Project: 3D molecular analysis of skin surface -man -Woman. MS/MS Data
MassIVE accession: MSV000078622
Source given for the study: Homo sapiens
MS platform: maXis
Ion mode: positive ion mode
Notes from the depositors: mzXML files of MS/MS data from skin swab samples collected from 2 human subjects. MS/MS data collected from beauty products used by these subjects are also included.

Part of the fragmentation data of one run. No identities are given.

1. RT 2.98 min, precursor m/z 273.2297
strong (>30%): 271.1358 257.2563 238.0437 225.0650 205.0678 201.0079 193.1425 188.8501 169.0623 160.1262 158.0958 141.0918 106.0258 97.9930

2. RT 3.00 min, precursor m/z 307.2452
strong (>30%): 305.1441 305.0975 298.1278 289.1642 272.8983 251.0141 234.0027 202.9847 200.8585 189.1265 188.1045 166.0875 119.0870 113.0490

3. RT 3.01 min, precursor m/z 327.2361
strong (>30%): 325.2013 319.0225 295.1358 289.1640 285.2726 273.0888 237.0715 211.1326 163.0746 137.0574 133.0627 129.0741 125.0617 122.0378

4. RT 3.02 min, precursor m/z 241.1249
strong (>30%): 239.1285 223.0932 221.0266 207.0414 205.0820 200.9543 183.0251 181.0761 181.0434 130.8752 130.0843 125.1129
medium (5-30%): 198.1548 98.9704

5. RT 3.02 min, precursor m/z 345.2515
strong (>30%): 181.0466 163.0730 137.0577 122.0345
medium (5-30%): 327.1776 327.1545 305.2816 295.1312 218.0520 190.0880 151.0778 133.0604 131.0486 103.0566

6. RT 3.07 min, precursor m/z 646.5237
strong (>30%): 627.2032 584.9363 549.2939 538.0758 428.2489 394.2569 393.0489 385.1053 304.1250 271.1162 267.1534 258.1474 234.0969 129.0998

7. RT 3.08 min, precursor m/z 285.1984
strong (>30%): 267.1633 253.1464 249.1575 243.1328 227.9728 223.1259 219.0050 201.1828 200.9797 184.8791 167.1404 154.1306 137.0932 126.9468

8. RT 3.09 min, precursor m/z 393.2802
strong (>30%): 348.0797 339.1797 322.0719 307.1269 306.1339 301.0999 275.1906 270.9164 260.1622 201.1236 190.1237 162.1822 149.0196 144.0806

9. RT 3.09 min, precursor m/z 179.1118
strong (>30%): 177.1113 161.0591 148.8653 147.0411 146.0361 132.0044 124.9794 119.0497 91.0533
medium (5-30%): 133.0604 90.9243

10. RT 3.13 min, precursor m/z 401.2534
strong (>30%): 383.1479 373.1575 353.0307 340.9961 319.0901 315.0851 310.0863 277.2211 217.0828 211.0893 205.0843 202.8627 168.0549 110.9747

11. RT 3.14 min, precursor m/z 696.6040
strong (>30%): 692.1321 681.4097 679.4017 616.0365 603.1997 519.1964 442.1581 377.1231 367.2122 363.1400 342.6847 341.1431 326.1017 217.1011

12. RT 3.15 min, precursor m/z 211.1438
strong (>30%): 209.0831
medium (5-30%): 206.0405 180.1722 177.0546 171.1227 171.0993 170.9822 167.1032 161.0565 154.0524 146.9778 138.0314 100.9137 95.0452

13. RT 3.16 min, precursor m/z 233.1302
strong (>30%): 219.0373 217.0951 203.0696 192.0683 190.0578 187.0552 173.0909 169.0597 135.9425 133.0994 131.0574
medium (5-30%): 191.1704 189.9618 115.9701

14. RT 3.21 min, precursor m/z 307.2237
strong (>30%): 305.1460 305.1113 286.2750 271.2113 261.0808 231.1049 212.8360 194.9969 161.0263 131.0005 123.0406 122.9039 107.0485
medium (5-30%): 275.9239

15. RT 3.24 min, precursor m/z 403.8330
strong (>30%): 395.7267 395.2239 392.7447 384.2300 133.0842
medium (5-30%): 402.1385 396.7291 362.2839 335.0700 333.0953 244.1579 243.1578 221.1422 196.0905

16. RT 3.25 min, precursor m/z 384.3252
strong (>30%): 382.2614 325.9653 325.2113 322.1685 267.1667 243.1507 221.1392 199.1203 177.1134 155.0980 133.0856
medium (5-30%): 317.2093 267.0757 223.1380

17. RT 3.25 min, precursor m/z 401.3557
strong (>30%): 395.7298 395.2243 393.2420 392.7436 384.2375
medium (5-30%): 393.7461 390.7248 373.9961 298.1622 294.1662 292.1255 280.0809 175.0915 155.0509

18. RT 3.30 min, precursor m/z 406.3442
strong (>30%): 400.2536 389.2048 362.7234 329.0803 265.1607 250.0820 243.1588 233.0906 221.1452 199.1253 177.1143 168.0422 152.0431 128.9204

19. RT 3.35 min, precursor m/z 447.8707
strong (>30%): 445.7942 440.2450 439.7538 439.2554 437.2763 436.7682 426.1474 356.1029 273.0510 254.1462 228.0749 218.0960 178.1163 177.1086

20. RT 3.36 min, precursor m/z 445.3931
strong (>30%): 439.2477 437.2764 436.7690 428.2571 233.0770
medium (5-30%): 443.7158 443.1974 443.1659 439.7783 368.0744 274.1783 258.1090 205.1333 143.0555

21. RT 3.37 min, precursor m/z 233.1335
strong (>30%): 230.0775 215.9533 215.1004 208.9727 202.7635 192.1742 175.1507 163.1974 160.8092 152.1288 145.9616 131.9724 130.9891
medium (5-30%): 215.1879

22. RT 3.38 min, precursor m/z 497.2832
strong (>30%): 495.2552 313.0874 151.0381
medium (5-30%): 495.2261 411.8965 316.9185 313.1337 295.0767 171.0785 169.0516 167.0890 153.0579 145.0519 136.9256

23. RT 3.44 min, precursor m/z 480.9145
strong (>30%): 473.2841 472.2863 440.2482 439.2589 393.2301 298.6740 265.1602 264.0857 244.1544 234.1181 232.1222 227.0033 210.0987 133.0924

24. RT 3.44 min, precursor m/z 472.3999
strong (>30%): 450.7680 432.1941 415.2386 372.1432 353.2127 321.1547 287.1812 265.1570 243.1544 222.1342 221.1390 177.1165 133.0871 125.0461

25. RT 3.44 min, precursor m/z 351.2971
strong (>30%): 349.1856 349.1437 349.1098 317.1947 293.0611 256.0894 237.1112 235.0903 181.0572 155.8893 151.0728 141.1319 131.9198 97.1301

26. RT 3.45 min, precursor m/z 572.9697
strong (>30%): 570.2052 569.6903 525.6676 523.6486 484.6581 441.1919 422.9616 415.0481 381.2258 367.0480 277.0917 209.1135 181.0599 173.0751

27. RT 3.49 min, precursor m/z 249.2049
strong (>30%): 247.2327 247.1303 215.2258 214.9894 214.0976 174.9676 168.0058 131.1029 128.1467

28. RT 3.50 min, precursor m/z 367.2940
strong (>30%): 365.1911 351.9435 346.1815 344.2332 329.1014 309.1713 286.0594 276.0428 269.0985 251.2251 251.1264 183.0681 153.0480 139.9243

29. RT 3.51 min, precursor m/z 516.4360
strong (>30%): 513.8083 503.8154 494.7988 489.1674 403.1802 318.1808 266.1819 265.1686 251.1180 243.1619 212.1283 177.1298 177.1113 167.0787

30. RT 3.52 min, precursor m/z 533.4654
strong (>30%): 528.8185 527.8148 527.3132 525.8287 524.8213 516.8006 426.1104 393.1593 337.1051 329.0798 291.1671 267.1600 258.0834 177.1218
